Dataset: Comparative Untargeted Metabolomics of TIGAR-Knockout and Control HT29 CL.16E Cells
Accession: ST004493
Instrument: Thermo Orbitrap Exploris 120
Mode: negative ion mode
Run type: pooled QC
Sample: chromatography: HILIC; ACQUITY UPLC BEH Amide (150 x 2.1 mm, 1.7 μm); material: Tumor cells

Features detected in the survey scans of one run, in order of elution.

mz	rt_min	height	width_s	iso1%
259.813	0.65	4.1e5	2	-
579.241	0.66	4.4e6	2	26
318.737	0.66	2.5e6	3	-
360.714	0.66	7.4e5	2	-
153.023	0.66	6.6e5	2	-
362.713	0.66	5.8e5	2	-
209.013	0.66	5.5e5	4	-
236.096	0.66	5.5e5	2	-
255.106	0.66	3.2e6	2	12
335.169	0.66	8.2e5	2	-
291.200	0.66	8.1e5	2	-
651.340	0.66	7.0e5	2	-
209.049	0.66	5.6e5	2	-
225.072	0.66	5.3e5	1	-
197.013	0.66	4.2e5	4	-
120.901	0.67	3.9e6	2	-
241.090	0.67	3.3e6	2	11
162.894	0.67	2.1e6	2	-
152.986	0.67	1.9e6	3	-
160.897	0.67	1.8e6	2	-
275.169	0.67	1.3e6	2	-
303.200	0.67	9.7e5	2	-
753.227	0.67	8.8e5	2	43
226.801	0.67	8.4e5	2	-
208.976	0.67	7.3e5	3	-
277.184	0.67	6.4e5	3	-
869.049	0.67	5.8e5	2	60
199.000	0.67	5.5e5	1	-
122.898	0.67	5.0e5	2	-
341.178	0.67	5.0e5	2	-
675.284	0.67	4.8e5	2	-
305.216	0.67	4.4e5	2	-
72.589	0.67	3.0e6	1	-
227.075	0.67	2.5e6	2	16
72.701	0.67	9.5e5	2	-
226.067	0.67	8.1e5	3	-
181.051	0.67	6.1e5	2	-
279.054	0.67	6.0e5	4	-
164.891	0.67	5.3e5	2	-
130.015	0.67	5.3e5	1	-
265.039	0.67	4.7e5	4	-
242.103	0.67	4.6e5	2	-
224.804	0.67	1.3e6	3	-
489.302	0.67	1.0e6	2	-
190.958	0.67	7.4e5	2	-
210.992	0.67	6.5e5	4	-
160.991	0.67	5.4e5	2	-
308.190	0.67	4.9e5	2	-
166.015	0.67	4.5e5	2	-
82.954	0.68	1.9e6	3	-
84.951	0.68	7.5e5	3	-
472.346	0.68	7.4e5	2	35
446.330	0.68	7.4e5	2	25
470.331	0.68	5.2e5	1	-
268.130	0.68	4.7e5	3	-
176.986	0.68	4.4e5	2	-
444.315	0.68	2.3e6	2	28
162.958	0.68	1.5e6	4	-
213.059	0.68	9.8e5	2	-
352.216	0.68	6.3e5	2	-
194.997	0.68	5.4e5	4	-
71.014	0.68	4.8e5	3	-
162.971	0.68	4.8e5	3	-
273.134	0.68	4.7e5	6	-
207.012	0.69	1.8e6	2	12
416.283	0.69	5.9e5	2	-
115.004	0.69	5.6e5	3	-
418.299	0.69	5.6e5	2	-
167.837	0.69	5.2e5	2	-
249.153	0.69	4.6e5	2	-
390.268	0.69	1.4e6	2	27
843.518	0.69	6.9e5	3	61
867.518	0.69	5.5e5	2	55
535.291	0.69	4.3e5	3	-
388.252	0.70	2.3e6	2	24
563.312	0.70	1.3e6	4	28
817.503	0.70	1.2e6	3	46
182.997	0.70	6.4e5	4	-
841.503	0.70	6.3e5	2	64
845.534	0.70	5.0e5	2	54
819.518	0.70	3.2e6	3	50
821.534	0.70	2.4e6	3	50
362.236	0.70	8.1e5	2	-
255.088	0.70	7.8e5	13	25
371.059	0.70	7.0e5	3	24
447.134	0.70	5.1e5	2	-
188.039	0.71	3.1e6	3	9
110.976	0.71	2.3e6	4	-
793.503	0.71	2.8e6	3	49
797.534	0.71	1.7e6	3	48
123.902	0.71	1.5e6	4	-
159.887	0.71	1.3e6	1	-
425.123	0.71	4.7e5	4	-
795.519	0.72	2.2e6	3	49
726.153	0.72	1.8e6	5	22
598.128	0.72	1.2e6	5	-
791.487	0.72	8.0e5	3	49
854.178	0.72	7.2e5	5	-
676.396	0.72	5.5e5	3	-
918.190	0.72	4.4e5	5	-
